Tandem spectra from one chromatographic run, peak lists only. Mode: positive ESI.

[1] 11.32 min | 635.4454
strong (>30%): 635.445
medium (5-30%): 633.434 309.282 283.264
weak (<5%): 633.152 633.927 311.299 632.455 310.287 577.484

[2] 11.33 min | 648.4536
strong (>30%): 648.453
weak (<5%): 646.439 646.936 309.281 310.284

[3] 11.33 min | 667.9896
strong (>30%): 664.463 309.281 664.966
medium (5-30%): 310.287 665.463 663.953 311.295 109.101

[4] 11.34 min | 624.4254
strong (>30%): 622.032
medium (5-30%): 624.425 540.012 621.424
weak (<5%): 621.505

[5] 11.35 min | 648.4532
strong (>30%): 648.452
weak (<5%): 646.437 646.943 309.280 310.284

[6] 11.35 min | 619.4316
strong (>30%): 619.431
medium (5-30%): 540.014
weak (<5%): 617.448 558.023 577.483 616.576 475.998 455.996 413.976 351.962 415.973 90.980 395.973

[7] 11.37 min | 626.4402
strong (>30%): 626.440
weak (<5%): 623.037 624.418 310.283 623.376 624.525 624.036 624.917 623.429 372.101

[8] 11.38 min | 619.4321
strong (>30%): 619.430
medium (5-30%): 540.013
weak (<5%): 616.584 577.475 477.985 475.993 616.505 309.280 289.940 617.527

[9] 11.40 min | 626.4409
strong (>30%): 626.440
weak (<5%): 309.278 623.532 624.432 623.041 624.534 355.076 623.374 370.336 624.924 624.032 193.083

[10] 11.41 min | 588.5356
strong (>30%): 588.536
weak (<5%): 197.079

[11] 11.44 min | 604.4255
strong (>30%): 604.428
medium (5-30%): 589.512 559.510 602.527 601.472
weak (<5%): 602.475 321.146 123.116

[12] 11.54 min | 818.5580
strong (>30%): 818.558
medium (5-30%): 311.293
weak (<5%): 309.279 815.044 310.291 736.507 197.078 815.555 816.067 123.043 787.051

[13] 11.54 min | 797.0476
strong (>30%): 797.048
medium (5-30%): 311.299
weak (<5%): 309.283 795.541 184.074 761.522 667.529 767.528

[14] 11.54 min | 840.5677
strong (>30%): 840.573
medium (5-30%): 837.558 809.551 311.294
weak (<5%): 309.278 838.068 762.027 837.045 836.551 810.564 797.058 761.531 774.531 312.298 838.986

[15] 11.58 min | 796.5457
strong (>30%): 796.545
medium (5-30%): 309.282
weak (<5%): 793.541 311.294 762.032 312.300 794.533 310.286 787.040 730.996 761.537 794.025 551.368 793.027 765.533

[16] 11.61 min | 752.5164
strong (>30%): 752.519
medium (5-30%): 311.294 309.280
weak (<5%): 749.513 717.495 310.284 312.302 718.003 121.103

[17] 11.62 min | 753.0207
strong (>30%): 753.020
medium (5-30%): 309.281 311.300
weak (<5%): 337.312 750.023 283.262 312.299 751.511 703.489

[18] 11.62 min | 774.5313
strong (>30%): 774.531
medium (5-30%): 311.296
weak (<5%): 309.280 771.023 743.514 772.020 771.518 184.073 310.284 770.520 739.512 744.016 312.300 772.520

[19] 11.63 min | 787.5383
strong (>30%): 787.542
medium (5-30%): 752.517 753.022 753.523 337.313
weak (<5%): 309.278 784.030 758.520 730.501 708.503 784.516 757.515 785.517 758.008 708.991 123.040 785.661 617.509 184.072

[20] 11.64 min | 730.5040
strong (>30%): 730.505
weak (<5%): 309.279 311.295 686.442 591.496 617.503 312.299 687.443 695.484 667.526 668.540 727.611 728.479 295.153

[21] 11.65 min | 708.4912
strong (>30%): 708.494
weak (<5%): 309.279 311.296 312.304 591.507

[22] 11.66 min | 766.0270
strong (>30%): 766.027
medium (5-30%): 731.004 730.503 731.511 735.499 337.310
weak (<5%): 309.279 762.533 311.298 764.519 709.527 763.490 86.097 763.022 95.084

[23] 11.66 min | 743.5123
strong (>30%): 743.516
medium (5-30%): 184.074 617.516 708.496 740.512 708.997 740.015 309.280
weak (<5%): 618.516 709.492 339.287 683.499 123.041 741.673 741.510 325.170 739.518 741.002

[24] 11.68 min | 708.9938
strong (>30%): 708.994
medium (5-30%): 643.535 311.295 309.282 644.537
weak (<5%): 707.171

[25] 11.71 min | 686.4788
strong (>30%): 686.477
medium (5-30%): 617.521 618.520
weak (<5%): 309.281 684.645 90.978 683.422 311.294

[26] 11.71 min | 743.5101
strong (>30%): 743.513
medium (5-30%): 184.074 708.491
weak (<5%): 708.999 740.023 309.284 709.491 617.514 683.509 685.972 710.002 741.017 311.297 713.989 337.309 741.681 741.843 339.288 713.490 677.473 740.526

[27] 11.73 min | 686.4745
strong (>30%): 686.478
medium (5-30%): 617.510
weak (<5%): 618.523 309.278 683.451 683.561 311.298 684.433

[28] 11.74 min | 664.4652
strong (>30%): 664.463
medium (5-30%): 311.295 298.277 280.268
weak (<5%): 309.283 661.597 237.113 661.494 136.065 293.151

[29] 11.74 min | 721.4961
strong (>30%): 721.498
medium (5-30%): 184.073 685.438 686.984 686.476 718.495
weak (<5%): 687.980 309.280 718.007 687.482 337.312 719.560

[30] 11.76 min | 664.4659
strong (>30%): 664.464
medium (5-30%): 280.264 298.276 282.279 311.298 299.280 312.300 281.266
weak (<5%): 121.100 309.272 661.590 197.084 661.532 209.075 661.437 295.156

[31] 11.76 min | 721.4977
strong (>30%): 721.498
medium (5-30%): 685.437 686.474
weak (<5%): 686.979 184.074 718.002 718.993 590.555 718.499 337.313 339.326 309.279

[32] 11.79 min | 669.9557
strong (>30%): 669.959
medium (5-30%): 311.294 323.152 312.306 667.424 295.155

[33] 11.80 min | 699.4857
strong (>30%): 699.485
medium (5-30%): 311.295 695.979 696.482 697.632
weak (<5%): 312.303 617.513 696.991

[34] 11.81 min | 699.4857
strong (>30%): 699.484
medium (5-30%): 311.294 696.648 697.655
weak (<5%): 355.065 309.282 312.300 696.508 429.103 664.465

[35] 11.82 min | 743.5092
strong (>30%): 743.512 184.074
medium (5-30%): 617.516 618.525 741.680 741.852 741.510

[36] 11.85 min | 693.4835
strong (>30%): 693.485
medium (5-30%): 311.292 691.477 309.280 691.970
weak (<5%): 691.659 690.625 388.205

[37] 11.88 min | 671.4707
strong (>30%): 671.473
medium (5-30%): 669.457 311.297 669.956
weak (<5%): 669.547 605.508 615.582 669.323 310.284 309.280 668.596 123.044

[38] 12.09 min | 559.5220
strong (>30%): 559.519
weak (<5%): 310.833

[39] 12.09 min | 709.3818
strong (>30%): 709.384
medium (5-30%): 706.436 707.176
weak (<5%): 569.450 164.010 707.443 706.513 120.969 693.342

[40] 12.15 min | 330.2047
strong (>30%): 165.114 124.087 148.087 207.125
medium (5-30%): 230.140 166.097 83.061 231.122 107.061 149.072 189.114 125.088

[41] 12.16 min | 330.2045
strong (>30%): 165.113 124.088
medium (5-30%): 207.126 148.087 230.142 166.097 240.269 83.060 107.061 91.056 125.090 218.871 231.123 258.864
weak (<5%): 200.856 125.071

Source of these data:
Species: Homo sapiens
MS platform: maXis
Preparation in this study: Saliva extracted with standard methanol extraction; C18 reversed-phase UHPLC, Bruker maXis Impact, positive mode LC-MS/MS, 12 min gradient.
Time: time point 9
Material: saliva
Extract: methanol
Data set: SEED - Saliva Metabolomics
Keywords: SEED, Saliva
